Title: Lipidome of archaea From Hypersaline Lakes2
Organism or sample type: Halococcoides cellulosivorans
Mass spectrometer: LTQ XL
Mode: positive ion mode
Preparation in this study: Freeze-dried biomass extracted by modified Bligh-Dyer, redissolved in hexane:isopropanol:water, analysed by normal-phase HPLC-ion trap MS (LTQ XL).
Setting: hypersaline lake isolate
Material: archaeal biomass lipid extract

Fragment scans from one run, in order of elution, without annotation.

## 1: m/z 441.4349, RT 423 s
229.207:6
291.317:6
379.347:6
397.468:5
421.440:12
422.752:11
423.438:12
424.515:6
425.445:8
439.394:100

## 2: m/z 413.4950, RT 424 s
157.183:10
231.169:7
283.125:8
352.414:10
358.389:7
393.325:48
394.388:43
395.358:66
396.473:25
411.440:100

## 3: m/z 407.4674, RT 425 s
221.198:1
250.295:1
360.389:100
361.399:27
362.408:5
391.336:10

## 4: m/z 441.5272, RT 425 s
229.189:6
381.408:7
397.204:5
405.322:5
421.350:19
422.304:9
423.439:23
424.392:10
425.512:17
439.478:100

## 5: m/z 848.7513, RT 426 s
175.063:9
233.206:15
291.176:12
349.159:10
465.167:10
811.803:16
812.750:9
831.501:100
832.606:29
846.743:12

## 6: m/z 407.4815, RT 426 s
221.246:1
250.202:2
266.192:2
360.430:100
362.444:4
391.414:9
405.766:2

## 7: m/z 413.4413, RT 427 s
301.207:4
357.037:4
366.438:21
377.290:7
393.445:11
394.407:6
395.438:17
396.378:5
411.290:27
413.438:100

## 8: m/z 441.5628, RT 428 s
211.228:7
213.192:5
229.177:10
407.182:5
421.405:15
422.396:8
423.463:25
424.451:15
425.441:12
439.341:100

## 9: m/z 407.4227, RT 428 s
221.282:2
250.311:3
266.243:2
360.407:100
361.434:25
391.453:7
405.417:2

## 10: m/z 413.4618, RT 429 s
301.217:26
353.394:21
355.390:13
357.332:25
367.866:35
393.469:47
395.404:62
396.296:23
397.339:14
411.393:100

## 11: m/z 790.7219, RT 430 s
233.130:6
291.138:6
349.209:4
406.340:100
407.379:22
465.123:4
771.681:4
773.438:42
774.452:14
788.578:10

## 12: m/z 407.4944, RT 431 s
221.249:3
249.228:2
266.172:4
294.360:1
360.407:100
361.396:25
362.417:7

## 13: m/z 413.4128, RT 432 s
188.984:14
301.179:17
352.287:16
353.379:17
366.437:64
367.397:21
393.345:41
395.434:75
396.384:16
411.362:100

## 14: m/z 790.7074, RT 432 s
175.128:3
233.173:5
291.179:4
349.189:4
406.387:100
407.380:26
772.835:4
773.490:29
774.543:11
788.607:6

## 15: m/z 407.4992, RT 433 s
220.273:1
221.197:5
249.248:3
250.293:9
266.326:5
294.243:2
334.393:1
360.419:100
361.427:24
405.467:1

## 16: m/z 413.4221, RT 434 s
353.414:13
365.371:14
377.320:11
381.129:11
393.440:27
394.442:22
395.335:51
396.384:22
397.290:13
411.471:100

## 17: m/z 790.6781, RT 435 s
291.212:4
349.205:3
406.390:100
407.455:22
465.237:2
483.376:2
689.549:2
773.419:29
774.505:9
788.735:7

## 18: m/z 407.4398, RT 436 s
249.197:3
250.294:8
294.194:1
360.358:100
391.325:5

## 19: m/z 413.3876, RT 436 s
191.164:14
301.304:15
343.091:12
351.404:19
357.362:20
375.300:19
393.367:30
395.403:100
396.345:16
411.364:87

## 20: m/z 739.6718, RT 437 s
407.381:6
408.314:14
579.530:6
679.528:14
681.583:7
720.799:6
721.646:28
722.571:9
723.621:7
737.660:100

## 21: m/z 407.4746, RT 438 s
221.252:5
222.214:1
249.247:3
250.220:8
266.318:6
360.421:100
361.421:23
362.370:10

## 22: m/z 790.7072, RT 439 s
233.173:3
291.047:3
349.228:2
406.412:100
407.407:24
465.125:2
771.601:3
773.421:26
774.521:11
788.669:6

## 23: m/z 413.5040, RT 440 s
163.089:17
265.209:10
353.311:14
367.449:34
377.445:10
381.259:10
395.414:62
396.322:22
397.422:25
411.429:100

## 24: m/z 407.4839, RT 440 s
220.224:1
221.265:3
249.225:3
250.316:7
266.241:6
360.372:100
361.407:24
389.366:1
391.403:3
405.295:1

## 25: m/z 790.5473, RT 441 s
233.204:2
291.191:2
348.993:1
406.396:100
407.412:22
465.236:1
771.679:2
773.435:20
774.565:5
788.596:5

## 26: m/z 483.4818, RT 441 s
257.256:9
277.123:9
283.157:11
291.284:9
423.315:17
463.329:16
465.445:34
466.453:29
467.514:13
481.386:100

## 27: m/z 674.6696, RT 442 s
233.258:6
291.217:11
309.343:4
349.307:6
407.441:7
465.333:5
615.496:8
655.600:5
657.439:100
658.567:28

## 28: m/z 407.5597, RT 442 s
220.246:7
221.210:22
248.277:4
249.215:10
250.263:30
266.200:26
294.325:4
361.418:100
362.408:35
405.449:7

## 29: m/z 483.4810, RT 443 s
197.196:11
283.290:11
347.351:12
423.382:14
425.416:11
463.341:35
464.451:17
465.386:43
467.443:17
481.396:100

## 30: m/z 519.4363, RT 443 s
289.291:9
359.293:12
457.352:47
458.341:9
483.371:43
484.431:10
501.346:100
502.394:15
503.480:12
517.497:30

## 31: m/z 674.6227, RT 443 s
175.187:5
233.152:7
291.190:9
349.195:6
407.202:5
465.253:4
615.594:5
655.487:4
657.400:100
658.542:30

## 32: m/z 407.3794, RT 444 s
221.279:5
222.236:2
266.204:4
360.388:100
389.342:1
391.321:1

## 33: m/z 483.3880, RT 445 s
197.182:15
227.187:15
347.408:16
359.427:16
425.471:21
463.372:21
464.432:24
465.416:67
466.421:19
481.362:100

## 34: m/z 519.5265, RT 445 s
335.376:10
359.272:11
457.321:52
458.424:17
483.447:47
500.652:17
501.420:100
502.427:24
503.459:21
517.453:32

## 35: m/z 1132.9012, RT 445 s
578.617:7
820.796:7
821.748:7
1113.224:9
1113.866:8
1114.917:15
1115.958:9
1116.929:11
1129.900:100
1130.894:73

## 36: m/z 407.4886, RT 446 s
249.289:2
250.247:7
266.306:4
360.391:100
361.423:24
362.424:7
389.370:1
391.415:3
405.288:1

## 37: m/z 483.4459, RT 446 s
305.366:8
345.353:9
423.360:12
427.486:9
447.279:9
464.652:22
465.467:46
466.445:26
467.468:14
481.407:100

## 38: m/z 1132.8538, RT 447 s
683.449:10
821.578:10
967.873:14
1087.042:12
1088.757:9
1096.967:9
1112.852:10
1114.758:14
1129.955:95
1131.027:100

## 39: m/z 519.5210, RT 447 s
289.315:12
335.330:13
359.203:15
457.397:54
458.367:16
483.437:45
501.426:100
502.482:21
503.484:16
517.389:18

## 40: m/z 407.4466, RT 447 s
221.265:3
222.264:1
250.309:6
266.216:4
360.437:100
387.451:1
391.426:1
405.355:2

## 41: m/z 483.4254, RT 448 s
175.224:14
283.324:15
347.367:14
447.430:12
463.319:22
464.413:18
465.461:65
466.533:25
467.408:14
481.373:100

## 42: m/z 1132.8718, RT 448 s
683.468:11
684.588:14
967.897:26
968.911:16
1097.061:11
1114.135:11
1115.041:15
1115.919:17
1129.806:100
1130.862:98

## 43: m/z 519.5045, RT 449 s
289.307:14
359.359:18
457.441:63
458.424:21
475.449:13
483.433:48
501.405:100
502.528:25
503.401:19
517.520:20

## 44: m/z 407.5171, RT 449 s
250.237:5
266.332:3
360.356:100
361.370:24
362.437:8
389.390:2
391.389:2
405.363:2

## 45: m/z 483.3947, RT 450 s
333.394:13
359.393:12
423.502:12
447.430:11
463.371:27
464.319:20
465.518:58
466.422:31
467.331:11
481.381:100

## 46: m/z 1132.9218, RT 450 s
683.608:11
1056.608:7
1087.797:6
1093.698:7
1096.872:12
1102.869:8
1114.612:21
1116.058:12
1129.942:65
1131.033:100

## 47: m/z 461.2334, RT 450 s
123.103:6
309.359:6
321.110:21
322.214:4
441.330:9
442.511:5
443.358:100
444.466:14
445.445:5
459.349:14

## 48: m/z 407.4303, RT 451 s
221.172:2
249.116:2
250.257:3
266.251:3
360.369:100
361.391:24
389.383:2
405.283:3

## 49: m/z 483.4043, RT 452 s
175.122:20
227.105:12
257.309:13
421.253:17
423.500:13
463.422:27
465.310:66
466.502:23
467.321:13
481.480:100

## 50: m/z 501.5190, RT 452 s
359.326:10
401.284:45
402.416:11
465.337:12
481.429:10
482.729:12
483.372:100
484.413:32
485.491:17
499.467:92

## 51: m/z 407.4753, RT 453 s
221.241:2
249.265:1
266.275:3
360.374:100
361.413:23
362.358:5
405.359:2

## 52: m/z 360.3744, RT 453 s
123.332:49
147.253:41
324.352:66
342.519:100
345.064:100

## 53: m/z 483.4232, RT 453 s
213.134:8
233.245:14
309.317:8
425.407:8
427.472:12
455.535:14
463.432:22
465.235:79
466.416:14
481.402:100

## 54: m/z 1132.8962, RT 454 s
838.641:20
967.796:10
1017.814:8
1048.680:9
1084.729:7
1113.036:7
1114.830:16
1115.832:9
1130.083:100
1131.022:87

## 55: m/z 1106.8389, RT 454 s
941.750:10
983.611:11
985.807:9
1069.616:11
1070.792:10
1087.153:11
1088.010:15
1089.831:10
1103.759:33
1105.039:100

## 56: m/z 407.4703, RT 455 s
250.277:2
266.278:2
360.358:100
361.388:24
362.408:5
387.364:1
389.442:2
391.389:1
405.344:3

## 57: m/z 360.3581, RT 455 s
208.288:14
219.015:26
316.055:100

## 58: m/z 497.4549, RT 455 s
197.068:9
310.671:13
429.309:9
437.464:12
451.377:14
477.539:32
479.449:58
480.332:32
481.456:11
495.519:100

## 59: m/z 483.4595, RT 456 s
233.253:10
283.297:10
291.256:14
345.367:10
463.429:31
464.429:11
465.347:42
466.473:14
467.521:10
481.398:100

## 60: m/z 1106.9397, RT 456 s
685.606:4
722.135:4
941.790:8
983.674:8
984.833:6
985.808:12
1069.763:4
1072.634:6
1089.641:7
1104.779:100
